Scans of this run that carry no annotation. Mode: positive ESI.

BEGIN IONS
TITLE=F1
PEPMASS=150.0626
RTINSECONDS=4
77.039 27
78.044 4
81.034 3
90.903 3
95.052 5
105.033 100
106.037 7
150.061 4
END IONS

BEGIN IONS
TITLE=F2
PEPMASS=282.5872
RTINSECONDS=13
85.029 25
127.038 32
143.018 91
147.039 20
155.019 100
156.019 22
161.029 50
167.018 34
173.029 88
183.049 21
185.029 66
192.055 26
203.039 45
221.050 29
END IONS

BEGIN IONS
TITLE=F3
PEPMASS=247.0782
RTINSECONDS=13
97.029 13
98.975 9
101.009 9
113.007 9
119.015 10
129.003 10
131.019 11
143.019 11
147.014 11
155.019 13
157.045 12
161.030 9
173.031 10
247.079 100
END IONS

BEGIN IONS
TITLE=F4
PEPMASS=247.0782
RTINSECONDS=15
97.029 10
98.976 10
101.008 6
119.021 13
131.015 9
132.957 6
143.024 6
150.970 9
155.024 10
157.046 7
158.996 11
170.994 6
219.017 16
247.077 100
END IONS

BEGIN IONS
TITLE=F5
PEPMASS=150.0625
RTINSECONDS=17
77.039 19
95.049 5
98.974 3
100.030 3
100.991 3
105.034 100
106.037 10
106.065 3
108.079 4
110.978 3
117.058 2
135.032 2
137.048 3
150.062 5
END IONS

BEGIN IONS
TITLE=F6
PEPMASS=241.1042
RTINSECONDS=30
105.033 100
110.978 8
111.012 8
129.021 11
131.049 9
137.022 16
155.004 15
163.076 17
173.011 43
178.996 8
181.050 10
191.021 24
197.013 9
241.104 14
END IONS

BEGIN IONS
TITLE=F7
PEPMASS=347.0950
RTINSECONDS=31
105.035 12
106.038 10
123.042 9
155.001 20
157.083 10
160.991 10
163.038 11
173.013 22
176.079 12
181.050 10
191.022 19
243.045 9
257.067 14
347.094 100
END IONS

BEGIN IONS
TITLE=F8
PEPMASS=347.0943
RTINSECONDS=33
123.045 8
133.020 5
149.059 9
163.037 11
181.048 8
191.056 5
197.010 7
219.055 8
243.047 11
257.062 7
303.068 13
303.107 8
304.069 6
347.093 100
END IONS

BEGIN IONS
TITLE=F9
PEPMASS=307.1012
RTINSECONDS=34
73.029 12
105.031 6
111.009 6
111.044 25
113.023 24
139.000 11
155.034 100
156.039 10
157.049 6
183.028 50
197.010 6
215.019 6
227.055 19
289.094 6
END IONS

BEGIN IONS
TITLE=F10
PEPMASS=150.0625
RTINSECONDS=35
71.948 3
77.039 28
95.051 12
105.033 100
106.034 11
106.066 3
147.034 3
END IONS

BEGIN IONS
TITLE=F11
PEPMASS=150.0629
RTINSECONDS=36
77.039 23
78.998 4
95.049 11
105.004 3
105.034 100
106.037 13
122.017 4
150.060 5
END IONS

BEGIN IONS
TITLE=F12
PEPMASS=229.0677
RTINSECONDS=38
77.040 7
85.030 5
105.034 100
106.037 15
107.048 7
123.011 7
141.022 7
149.059 71
150.060 16
153.021 8
167.033 6
171.034 7
181.050 10
215.025 7
END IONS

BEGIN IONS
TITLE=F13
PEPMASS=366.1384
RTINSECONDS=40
105.033 10
157.083 38
177.050 7
183.065 6
197.012 5
209.066 10
211.095 5
215.019 7
225.109 12
233.077 100
234.081 8
243.100 7
267.052 6
366.142 21
END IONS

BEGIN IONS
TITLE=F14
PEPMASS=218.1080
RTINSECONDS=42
99.048 62
105.039 100
112.991 90
114.043 40
115.007 80
131.002 72
133.017 82
154.074 60
160.988 67
179.000 96
197.014 77
209.067 46
215.025 45
218.105 86
END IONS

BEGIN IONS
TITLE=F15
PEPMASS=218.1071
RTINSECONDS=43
105.034 54
111.009 20
112.992 100
115.008 16
133.016 51
139.074 17
151.029 21
160.990 70
171.031 17
179.001 40
184.001 16
189.044 21
197.010 40
218.109 27
END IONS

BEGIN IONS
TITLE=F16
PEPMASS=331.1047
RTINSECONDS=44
105.033 28
115.008 3
137.029 2
149.059 100
150.063 12
157.082 4
173.049 2
189.041 2
191.058 4
197.010 3
215.025 3
233.030 2
END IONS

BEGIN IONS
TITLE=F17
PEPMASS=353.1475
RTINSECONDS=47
115.007 17
131.000 7
133.017 15
171.030 14
173.049 34
189.043 29
191.059 85
207.054 23
209.069 56
210.076 7
219.054 100
237.064 39
238.071 7
307.140 6
END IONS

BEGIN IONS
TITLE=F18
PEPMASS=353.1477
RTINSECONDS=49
112.991 12
115.007 19
133.017 20
151.027 17
171.033 16
173.048 51
189.044 26
191.059 74
207.053 17
209.070 61
210.075 10
219.053 100
220.054 10
237.064 39
END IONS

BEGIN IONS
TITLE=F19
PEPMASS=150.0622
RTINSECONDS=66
77.039 29
95.049 19
105.034 100
108.020 7
110.974 4
134.061 4
END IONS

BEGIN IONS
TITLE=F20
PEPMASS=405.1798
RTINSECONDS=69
125.097 3
167.071 3
181.053 34
199.063 71
200.066 4
217.074 100
218.079 8
227.058 25
233.074 3
235.084 30
245.069 87
246.073 8
263.080 25
264.084 3
END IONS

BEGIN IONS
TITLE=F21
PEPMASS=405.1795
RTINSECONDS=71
143.107 4
181.053 31
199.064 88
200.066 5
217.074 98
218.077 10
227.059 29
235.085 22
245.069 100
246.073 10
263.079 25
323.153 4
341.165 5
359.174 3
END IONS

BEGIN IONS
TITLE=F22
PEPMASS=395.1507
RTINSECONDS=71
181.053 25
183.098 14
199.064 83
200.066 9
217.074 100
218.080 9
233.078 91
234.080 17
235.040 17
235.086 35
237.036 8
253.051 23
323.153 5
341.164 9
END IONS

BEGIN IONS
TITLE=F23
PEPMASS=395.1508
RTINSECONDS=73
181.053 20
183.100 18
199.063 57
200.067 4
217.074 87
218.077 6
233.077 100
234.082 14
235.041 17
235.085 21
236.086 4
253.050 16
255.049 6
341.159 9
END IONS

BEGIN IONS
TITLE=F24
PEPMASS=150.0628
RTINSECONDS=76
77.039 22
95.049 12
105.033 100
106.038 6
116.014 4
118.049 3
125.020 4
134.023 7
136.076 4
137.024 27
138.032 8
145.017 3
150.063 4
END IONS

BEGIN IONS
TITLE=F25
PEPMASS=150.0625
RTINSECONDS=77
77.038 13
88.953 2
95.049 11
105.034 100
106.037 8
111.022 3
118.047 4
119.008 4
125.017 4
134.021 5
136.074 4
137.023 17
END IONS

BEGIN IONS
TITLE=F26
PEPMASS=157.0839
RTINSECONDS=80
63.003 5
67.054 10
71.050 5
78.999 6
79.053 18
81.070 32
93.072 7
95.086 11
97.065 100
99.045 6
100.029 5
106.992 7
137.023 7
END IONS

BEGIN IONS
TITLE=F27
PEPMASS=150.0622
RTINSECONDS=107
77.039 26
78.042 3
95.048 12
105.033 100
106.036 6
137.060 3
END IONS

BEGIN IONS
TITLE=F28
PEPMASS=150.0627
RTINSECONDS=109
65.038 5
77.040 25
79.050 4
95.049 9
105.033 100
106.038 12
END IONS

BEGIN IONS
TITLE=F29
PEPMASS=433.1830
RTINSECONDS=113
105.036 4
179.003 2
181.049 3
223.094 46
224.096 10
225.109 19
226.112 2
233.078 100
234.080 21
239.061 3
257.069 6
261.109 2
END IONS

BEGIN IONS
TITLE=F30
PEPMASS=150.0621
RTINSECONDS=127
77.040 20
78.042 9
80.051 4
95.050 9
105.034 100
106.037 6
109.052 17
122.019 5
123.065 4
127.006 4
END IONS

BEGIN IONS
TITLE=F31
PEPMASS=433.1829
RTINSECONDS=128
223.092 22
225.109 11
233.078 100
234.083 12
257.072 2
275.079 2
END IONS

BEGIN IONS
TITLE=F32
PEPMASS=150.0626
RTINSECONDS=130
77.039 14
80.049 5
95.049 11
105.034 100
106.036 12
109.052 31
122.021 3
150.060 4
END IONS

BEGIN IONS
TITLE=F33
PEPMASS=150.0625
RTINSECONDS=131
77.039 29
81.034 3
95.050 15
105.034 100
106.036 7
109.052 22
123.044 3
END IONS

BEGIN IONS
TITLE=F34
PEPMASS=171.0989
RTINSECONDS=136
65.039 11
68.998 20
81.034 11
93.034 7
108.021 6
109.028 11
109.065 5
110.035 9
111.007 100
112.014 13
122.018 6
126.031 34
141.055 42
151.036 13
END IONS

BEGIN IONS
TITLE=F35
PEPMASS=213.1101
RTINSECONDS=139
77.038 4
84.962 3
95.050 4
105.034 100
106.037 11
107.086 4
109.064 5
137.024 10
149.060 44
150.063 9
151.036 4
153.092 6
167.071 4
213.107 6
END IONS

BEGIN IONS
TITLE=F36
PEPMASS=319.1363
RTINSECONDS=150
105.033 8
123.083 5
130.079 5
149.058 10
150.062 6
151.066 7
181.056 5
189.044 6
221.071 5
261.130 30
262.136 8
303.144 10
317.123 13
319.136 100
END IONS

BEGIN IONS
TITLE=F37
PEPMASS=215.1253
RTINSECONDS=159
79.054 23
91.055 19
95.051 8
103.054 10
105.033 14
105.071 13
107.050 41
123.044 18
151.042 9
154.058 8
163.075 8
167.071 98
168.073 11
215.125 100
END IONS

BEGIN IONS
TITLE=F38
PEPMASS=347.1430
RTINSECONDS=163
125.060 30
153.054 72
154.061 26
183.081 8
185.081 79
186.085 9
211.075 100
212.079 20
225.091 11
233.096 9
251.107 15
253.086 11
257.095 10
275.108 11
END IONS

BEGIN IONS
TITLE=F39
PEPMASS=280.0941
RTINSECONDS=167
92.050 25
95.061 5
108.045 60
109.048 4
122.072 9
123.079 4
124.087 100
125.089 7
156.012 46
157.014 4
186.033 33
204.044 52
205.046 5
213.114 21
END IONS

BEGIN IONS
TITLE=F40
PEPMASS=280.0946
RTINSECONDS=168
92.050 29
95.061 5
108.045 62
109.048 5
122.072 9
123.078 4
124.087 100
125.090 7
156.012 45
157.015 4
186.034 31
204.044 48
205.047 4
213.114 21
END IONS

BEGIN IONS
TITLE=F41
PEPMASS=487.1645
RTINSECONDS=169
209.079 36
210.079 3
226.025 3
233.075 4
241.141 12
243.054 3
251.125 4
267.121 3
269.136 3
281.137 9
299.145 3
301.074 100
302.076 17
303.071 6
END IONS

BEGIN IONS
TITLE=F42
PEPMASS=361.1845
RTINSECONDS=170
105.033 5
163.076 7
164.080 2
303.142 100
304.146 16
305.148 3
361.183 34
END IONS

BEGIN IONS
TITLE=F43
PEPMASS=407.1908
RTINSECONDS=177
105.036 2
151.040 3
167.070 2
179.038 2
210.111 3
215.057 2
233.072 4
249.112 5
251.084 2
251.128 3
299.123 3
349.186 31
350.190 5
407.191 100
END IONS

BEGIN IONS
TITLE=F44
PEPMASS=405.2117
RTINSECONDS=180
233.077 2
347.169 100
348.174 16
349.176 5
405.211 55
END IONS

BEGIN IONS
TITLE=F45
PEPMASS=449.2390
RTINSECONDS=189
181.052 8
199.067 5
215.036 6
217.077 7
231.054 11
233.080 6
235.087 9
249.066 5
265.144 5
267.157 31
391.196 100
392.202 18
447.191 5
449.238 80
END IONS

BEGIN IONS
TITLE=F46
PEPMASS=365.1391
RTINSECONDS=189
135.080 20
181.052 20
187.072 35
199.066 20
205.084 34
223.092 90
235.087 35
267.157 21
309.163 41
327.177 36
328.179 21
345.190 100
349.169 22
363.187 29
END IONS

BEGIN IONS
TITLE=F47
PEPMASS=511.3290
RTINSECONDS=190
207.101 2
217.075 2
235.089 2
265.143 24
266.146 4
267.126 5
267.158 100
268.161 15
269.167 2
281.136 3
283.154 3
END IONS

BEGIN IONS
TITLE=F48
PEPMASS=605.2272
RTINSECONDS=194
167.070 6
181.050 7
249.115 7
291.124 7
293.137 6
307.154 12
309.170 6
321.135 12
323.149 13
325.162 7
337.106 9
365.140 19
367.179 6
605.226 100
END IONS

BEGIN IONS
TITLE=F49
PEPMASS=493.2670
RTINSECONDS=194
181.051 6
211.078 6
251.127 5
265.106 11
265.143 5
267.159 6
277.127 6
279.141 9
281.139 24
282.140 4
435.224 100
436.229 21
437.230 5
493.266 96
END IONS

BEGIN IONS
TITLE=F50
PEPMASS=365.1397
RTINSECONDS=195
121.103 67
135.079 54
145.102 56
151.041 54
163.030 47
165.087 48
167.071 95
179.003 60
215.022 81
309.169 100
349.166 72
349.200 84
363.143 59
363.181 51
END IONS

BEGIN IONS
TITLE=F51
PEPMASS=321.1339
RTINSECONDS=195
81.070 15
98.976 16
151.046 12
163.113 12
177.052 12
179.005 12
181.052 14
215.028 12
220.133 12
303.119 15
304.194 12
305.139 52
306.148 12
321.135 100
END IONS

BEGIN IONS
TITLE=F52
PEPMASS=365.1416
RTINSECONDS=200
107.086 11
148.051 18
167.072 92
168.073 14
218.131 75
236.142 100
258.087 11
275.081 11
309.141 12
309.172 17
349.164 22
349.202 25
350.206 10
363.183 29
END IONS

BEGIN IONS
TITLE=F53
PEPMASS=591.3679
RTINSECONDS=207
87.047 8
89.062 85
131.073 10
133.088 100
177.115 34
247.091 7
267.161 64
283.123 7
301.138 12
309.173 8
346.124 10
347.153 10
349.166 21
351.183 24
END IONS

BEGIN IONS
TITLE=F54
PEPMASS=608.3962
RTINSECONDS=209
89.061 17
133.088 31
267.161 100
268.164 13
285.135 11
309.170 9
325.204 13
347.152 13
349.167 17
363.146 15
365.151 13
365.200 13
367.178 19
367.213 21
END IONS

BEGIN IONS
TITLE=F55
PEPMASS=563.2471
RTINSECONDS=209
227.063 13
245.074 20
246.077 2
263.084 25
264.087 3
267.160 8
285.136 3
301.101 80
302.104 11
305.141 5
319.111 100
320.115 11
321.122 3
563.248 8
END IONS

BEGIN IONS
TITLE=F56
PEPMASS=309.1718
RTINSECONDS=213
93.071 3
109.067 3
119.087 3
121.066 3
123.083 3
137.098 3
149.098 3
211.079 5
219.083 7
237.095 8
289.146 8
291.162 6
307.157 100
309.172 64
END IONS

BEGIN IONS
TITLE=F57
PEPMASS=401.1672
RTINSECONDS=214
159.083 10
167.073 37
211.097 100
217.089 38
227.064 10
229.097 11
231.086 9
245.074 13
247.102 13
271.101 10
315.091 26
330.117 14
337.164 9
383.168 20
END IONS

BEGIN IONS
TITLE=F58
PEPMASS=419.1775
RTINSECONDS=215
145.067 31
167.073 50
173.062 100
174.066 12
187.078 11
190.065 36
203.073 17
205.089 77
217.089 71
233.081 18
251.091 15
315.092 31
330.115 22
383.171 44
END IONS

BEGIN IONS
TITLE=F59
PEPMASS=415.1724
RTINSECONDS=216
167.073 4
171.037 4
173.062 5
189.048 5
205.089 4
209.052 21
217.091 4
227.063 71
228.066 7
245.074 100
246.078 10
263.085 72
264.086 6
415.170 5
END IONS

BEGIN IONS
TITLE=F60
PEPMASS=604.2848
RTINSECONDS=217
205.090 2
227.063 24
245.074 43
246.077 4
263.085 61
264.090 5
281.096 4
305.142 3
307.157 9
397.161 2
415.172 100
416.175 20
417.178 4
433.183 4
END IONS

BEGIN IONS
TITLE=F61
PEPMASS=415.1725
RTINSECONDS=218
145.068 12
167.072 10
173.062 22
190.066 8
205.090 16
209.051 15
217.089 13
227.064 59
228.066 6
245.074 100
246.078 9
263.085 74
264.088 7
415.171 7
END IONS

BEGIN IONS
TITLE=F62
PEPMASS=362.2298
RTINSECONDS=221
105.037 80
109.067 32
125.098 33
135.083 37
145.103 45
149.100 33
151.045 37
154.126 68
163.079 100
167.075 65
172.136 63
181.053 44
263.089 32
347.190 44
END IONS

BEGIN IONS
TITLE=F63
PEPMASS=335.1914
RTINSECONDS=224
105.036 72
145.021 17
149.063 33
160.995 36
163.032 21
179.006 34
197.016 40
207.059 23
215.027 34
230.075 100
249.049 28
267.060 54
285.072 31
335.190 79
END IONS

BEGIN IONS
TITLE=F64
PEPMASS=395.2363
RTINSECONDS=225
105.036 100
149.063 83
176.099 56
179.009 36
185.107 52
193.087 58
197.017 52
215.027 47
230.075 42
249.051 37
267.062 62
285.071 44
393.196 54
393.232 53
END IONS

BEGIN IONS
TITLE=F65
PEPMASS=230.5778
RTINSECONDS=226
77.041 8
105.037 100
106.040 11
145.021 7
147.988 7
149.064 43
150.067 7
160.996 58
163.032 6
165.999 9
179.006 57
184.010 7
197.018 57
215.029 47
END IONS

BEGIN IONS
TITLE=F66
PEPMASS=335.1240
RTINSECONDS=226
105.037 100
145.021 24
149.064 24
160.996 41
163.032 25
179.006 43
181.043 9
197.018 46
207.060 24
215.029 41
230.076 89
249.050 24
267.061 46
285.073 38
END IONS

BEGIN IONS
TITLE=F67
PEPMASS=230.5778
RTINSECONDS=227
77.041 10
105.037 100
106.040 9
145.021 9
147.988 8
149.064 38
150.068 7
160.995 61
163.033 7
165.998 10
179.006 65
184.009 8
197.018 70
215.029 55
END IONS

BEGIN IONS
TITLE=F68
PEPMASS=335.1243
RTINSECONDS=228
105.037 100
145.021 21
149.064 21
160.996 39
163.032 27
179.007 41
181.044 10
197.018 45
207.060 22
215.029 46
230.077 86
249.050 22
267.061 41
285.073 34
END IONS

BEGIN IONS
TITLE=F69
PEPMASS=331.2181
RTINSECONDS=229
105.037 11
145.021 2
149.064 8
160.995 5
163.033 2
179.007 5
197.017 5
215.028 6
230.076 5
249.049 2
267.060 4
285.073 3
329.202 6
331.218 100
END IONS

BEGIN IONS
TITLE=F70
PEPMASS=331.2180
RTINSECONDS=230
105.036 7
145.020 1
149.064 6
160.996 2
163.033 1
179.006 2
197.017 3
215.028 2
230.076 3
249.052 1
267.062 2
285.072 2
329.202 11
331.218 100
END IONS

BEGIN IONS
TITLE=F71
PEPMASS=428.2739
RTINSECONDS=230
89.063 76
105.036 93
125.099 23
133.090 38
153.095 32
225.116 21
229.053 27
233.085 100
267.059 24
273.077 25
425.232 24
425.258 31
426.231 22
426.267 27
END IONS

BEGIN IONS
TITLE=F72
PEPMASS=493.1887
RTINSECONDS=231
160.995 6
179.007 6
197.018 6
215.029 6
249.049 9
265.081 6
267.061 21
281.181 6
283.093 46
285.072 16
301.104 100
302.107 13
303.038 10
319.115 20
END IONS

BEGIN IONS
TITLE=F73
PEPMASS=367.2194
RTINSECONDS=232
105.037 6
135.084 4
233.121 5
249.152 4
251.132 44
252.136 6
265.147 4
291.164 4
293.144 9
309.176 6
349.209 25
350.212 5
365.203 38
367.220 100
END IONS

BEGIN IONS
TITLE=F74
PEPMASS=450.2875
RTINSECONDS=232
73.032 20
80.057 16
89.063 100
102.071 27
105.036 20
124.084 30
133.090 100
149.062 27
177.116 17
233.085 56
251.133 12
275.087 13
433.234 16
435.287 12
END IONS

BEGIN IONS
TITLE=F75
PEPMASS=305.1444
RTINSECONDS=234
97.066 7
105.039 7
107.089 6
123.084 6
135.084 7
149.065 6
157.104 5
179.007 6
215.029 7
272.208 6
288.204 13
290.218 8
303.129 9
305.144 100
END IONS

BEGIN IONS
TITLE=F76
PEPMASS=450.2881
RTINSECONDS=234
89.064 60
133.091 34
149.064 28
163.078 32
233.085 100
237.115 34
239.064 57
239.130 33
241.145 48
257.076 67
275.087 73
433.241 30
433.268 30
435.285 30
END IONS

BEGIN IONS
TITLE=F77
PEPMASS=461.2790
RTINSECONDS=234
89.062 7
109.069 3
125.101 2
133.090 8
149.062 3
204.050 2
233.084 100
234.088 15
249.152 35
250.153 6
251.129 2
251.168 7
253.145 2
279.099 4
END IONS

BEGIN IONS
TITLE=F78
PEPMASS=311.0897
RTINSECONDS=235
92.053 14
108.048 36
127.054 4
141.057 4
154.066 10
155.073 7
156.016 36
156.081 100
157.084 7
173.063 8
218.029 8
230.086 4
245.110 11
311.089 16
END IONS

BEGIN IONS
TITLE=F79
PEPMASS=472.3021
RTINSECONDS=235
87.047 15
89.062 64
102.070 21
124.084 27
133.090 87
177.118 21
233.084 100
249.155 15
261.116 50
263.134 51
265.150 69
267.165 13
469.291 33
470.291 15
END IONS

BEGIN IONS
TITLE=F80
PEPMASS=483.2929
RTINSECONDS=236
89.063 100
102.070 12
133.090 87
139.080 15
144.081 13
163.117 13
177.117 52
221.141 17
233.083 14
275.133 24
463.243 15
480.277 11
481.257 53
481.289 48
END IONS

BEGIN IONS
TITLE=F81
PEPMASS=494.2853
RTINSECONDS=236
89.063 8
133.089 14
177.117 8
233.081 4
240.117 5
249.052 5
249.152 6
267.060 8
281.181 6
285.074 10
491.277 18
491.772 12
492.283 10
494.285 100
END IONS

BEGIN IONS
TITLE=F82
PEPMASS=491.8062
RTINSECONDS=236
89.063 79
133.089 100
177.117 52
197.015 37
215.030 36
233.083 50
249.154 32
267.063 77
267.164 51
279.131 46
281.144 37
281.180 93
285.071 74
489.284 34
END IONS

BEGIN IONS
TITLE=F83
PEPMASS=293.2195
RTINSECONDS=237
95.088 52
99.048 72
107.089 65
109.104 77
119.088 69
123.084 74
135.086 55
149.100 61
153.096 73
160.995 61
179.007 100
197.017 88
215.029 83
276.204 66
END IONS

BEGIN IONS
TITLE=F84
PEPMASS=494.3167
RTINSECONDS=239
89.063 90
102.071 23
133.090 100
160.996 25
177.118 22
197.018 34
233.085 46
249.051 22
249.152 22
265.150 24
267.062 47
267.165 41
285.074 73
491.275 54
END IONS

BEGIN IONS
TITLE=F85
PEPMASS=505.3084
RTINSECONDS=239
89.063 100
133.089 92
144.080 15
177.118 68
215.029 18
233.086 49
249.156 32
265.152 36
267.167 14
277.112 62
293.138 21
293.182 20
295.164 31
503.251 16
END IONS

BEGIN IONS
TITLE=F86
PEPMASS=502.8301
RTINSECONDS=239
89.063 75
133.090 100
177.117 44
233.085 45
277.112 46
277.146 20
285.075 23
291.129 23
291.165 44
293.181 21
295.161 31
471.265 26
500.287 29
501.276 23
END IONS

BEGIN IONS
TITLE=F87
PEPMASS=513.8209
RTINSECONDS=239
80.056 9
89.063 26
102.071 14
133.090 42
155.105 8
177.116 15
233.086 17
249.156 13
303.130 25
305.145 100
306.147 17
307.160 11
511.273 9
511.295 10
END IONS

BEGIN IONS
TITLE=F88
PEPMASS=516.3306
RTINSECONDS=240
73.031 6
80.058 10
87.048 7
89.063 44
102.070 11
124.085 12
133.090 47
155.105 5
177.118 13
233.085 9
249.155 7
305.146 100
306.149 14
307.158 7
END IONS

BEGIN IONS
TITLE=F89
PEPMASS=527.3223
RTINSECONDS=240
87.048 10
89.063 68
102.071 13
124.083 9
133.090 100
144.081 16
166.096 9
177.117 43
221.146 9
233.084 9
305.143 20
319.163 11
525.273 8
525.317 19
END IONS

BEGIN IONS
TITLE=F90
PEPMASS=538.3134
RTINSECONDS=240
89.062 4
133.092 4
144.081 3
166.096 3
177.117 4
277.104 2
293.183 1
295.158 2
325.176 1
535.307 12
535.806 9
536.308 2
536.811 1
538.313 100
END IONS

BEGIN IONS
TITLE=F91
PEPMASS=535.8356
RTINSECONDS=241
89.063 71
133.090 100
144.081 35
166.095 16
177.117 61
188.110 18
221.146 23
233.080 20
277.109 23
281.182 23
323.153 20
325.174 24
337.113 20
533.294 35
END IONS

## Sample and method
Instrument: maXis
Material: swab
Dose: low
Study: International Space Station Swab Testing - Maxis
Repository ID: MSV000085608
